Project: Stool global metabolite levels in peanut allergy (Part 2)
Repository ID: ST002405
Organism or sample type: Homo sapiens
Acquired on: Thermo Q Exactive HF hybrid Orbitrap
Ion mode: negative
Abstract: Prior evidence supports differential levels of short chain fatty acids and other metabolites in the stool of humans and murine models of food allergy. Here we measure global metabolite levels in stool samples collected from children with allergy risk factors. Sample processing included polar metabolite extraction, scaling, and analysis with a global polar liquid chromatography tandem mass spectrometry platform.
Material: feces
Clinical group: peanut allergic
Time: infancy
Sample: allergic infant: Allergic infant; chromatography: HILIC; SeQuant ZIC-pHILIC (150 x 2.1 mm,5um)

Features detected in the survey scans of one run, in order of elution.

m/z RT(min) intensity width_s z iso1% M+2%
387.225 9.91 9.5e4 19 - - -
171.139 9.91 9.0e4 45 - - -
258.182 9.91 7.9e4 23 - - -
98.024 9.91 6.1e4 58 - - -
547.152 9.91 5.6e4 13 - - -
647.242 9.91 5.3e4 16 - - -
355.099 9.91 5.3e4 11 - - -
337.125 9.91 4.7e4 13 - - -
233.154 9.91 4.6e4 16 - - -
103.998 9.91 4.6e4 13 - - -
123.044 9.91 4.5e4 11 - - -
245.028 9.91 4.4e4 13 - - -
94.996 9.91 4.4e4 66 - - -
384.114 9.91 4.2e4 16 - - -
177.040 9.94 2.5e5 21 1 5 -
85.028 9.94 1.2e5 8 - - -
103.039 9.94 1.1e5 28 - - -
184.559 9.94 1.0e5 14 - - -
227.079 9.94 9.9e4 16 - - -
368.110 9.94 8.2e4 18 - - -
183.551 9.94 8.1e4 14 - - -
678.236 9.94 8.0e4 16 1 16 -
91.039 9.94 6.0e4 27 - - -
117.074 9.94 6.0e4 19 - - -
354.009 9.96 2.7e5 15 - - -
201.088 9.96 2.3e5 16 1 7 -
176.518 9.96 1.9e5 11 2 18 -
354.248 9.96 1.6e5 5 - - -
175.024 9.96 4.7e4 16 - - -
71.013 9.96 4.7e4 21 - - -
93.000 9.96 4.5e4 36 - - -
100.039 9.99 1.7e5 18 - - -
75.008 9.99 6.0e4 14 - - -
202.035 9.99 4.8e4 18 - - -
135.044 9.99 4.3e4 21 - - -
183.077 10.02 3.2e5 15 1 9 -
177.563 10.02 2.0e5 16 2 24 -
261.055 10.02 1.5e5 15 - - -
128.034 10.02 1.4e5 14 - - -
185.045 10.02 1.1e5 10 - - -
267.072 10.02 9.0e4 15 - - -
365.120 10.02 8.4e4 25 - - -
285.073 10.02 8.2e4 18 - - -
397.136 10.02 6.9e4 11 - - -
238.046 10.02 6.7e4 13 - - -
455.178 10.02 6.6e4 19 - - -
143.045 10.02 6.6e4 13 - - -
352.555 10.02 6.3e4 18 - - -
355.718 10.02 6.0e4 18 - - -
575.220 10.02 6.0e4 8 - - -
551.220 10.02 5.9e4 14 - - -
206.067 10.02 5.4e4 5 - - -
121.029 10.05 1.6e5 78 - - -
346.162 10.05 9.0e4 15 - - -
288.072 10.05 5.6e4 16 - - -
203.056 10.05 4.9e4 44 - - -
239.067 10.07 2.7e5 19 - - -
115.075 10.07 1.2e5 11 - - -
316.115 10.07 1.0e5 19 - - -
151.039 10.07 7.5e4 59 - - -
345.215 10.07 7.5e4 13 - - -
437.141 10.07 7.1e4 13 - - -
260.078 10.07 6.8e4 25 - - -
148.043 10.07 6.4e4 47 - - -
113.023 10.07 5.9e4 19 - - -
166.034 10.07 5.1e4 18 - - -
96.976 10.07 4.5e4 20 - - -
262.104 10.07 4.5e4 22 - - -
250.598 10.07 4.3e4 13 - - -
273.109 10.10 8.6e4 17 - - -
669.284 10.10 7.3e4 21 - - -
212.068 10.10 4.7e4 15 - - -
228.051 10.10 4.5e4 7 - - -
355.129 10.13 3.4e5 15 - - -
354.013 10.13 3.1e5 11 1 14 -
176.519 10.13 1.9e5 15 2 15 -
261.073 10.13 1.7e5 29 - - -
248.077 10.13 1.7e5 13 - - -
202.083 10.13 1.0e5 21 - - -
271.094 10.13 7.6e4 18 - - -
347.110 10.13 6.8e4 18 - - -
114.033 10.13 5.7e4 8 - - -
123.901 10.13 5.6e4 31 - - -
288.120 10.13 5.4e4 39 - - -
217.071 10.13 5.0e4 14 - - -
367.136 10.13 4.7e4 23 - - -
144.066 10.13 4.5e4 10 - - -
397.062 10.13 4.3e4 8 - - -
304.104 10.15 5.5e4 19 - - -
75.044 10.15 5.2e4 22 - - -
312.999 10.15 4.7e4 16 - - -
258.073 10.18 2.9e5 16 1 11 -
136.891 10.18 2.2e5 8 - - -
95.979 10.18 7.8e4 41 - - -
479.151 10.18 6.4e4 11 - - -
128.071 10.18 4.4e4 17 - - -
298.070 10.20 2.0e5 11 - - -
188.056 10.20 2.0e5 24 - - -
212.056 10.20 1.5e5 16 - - -
115.058 10.20 1.0e5 18 - - -
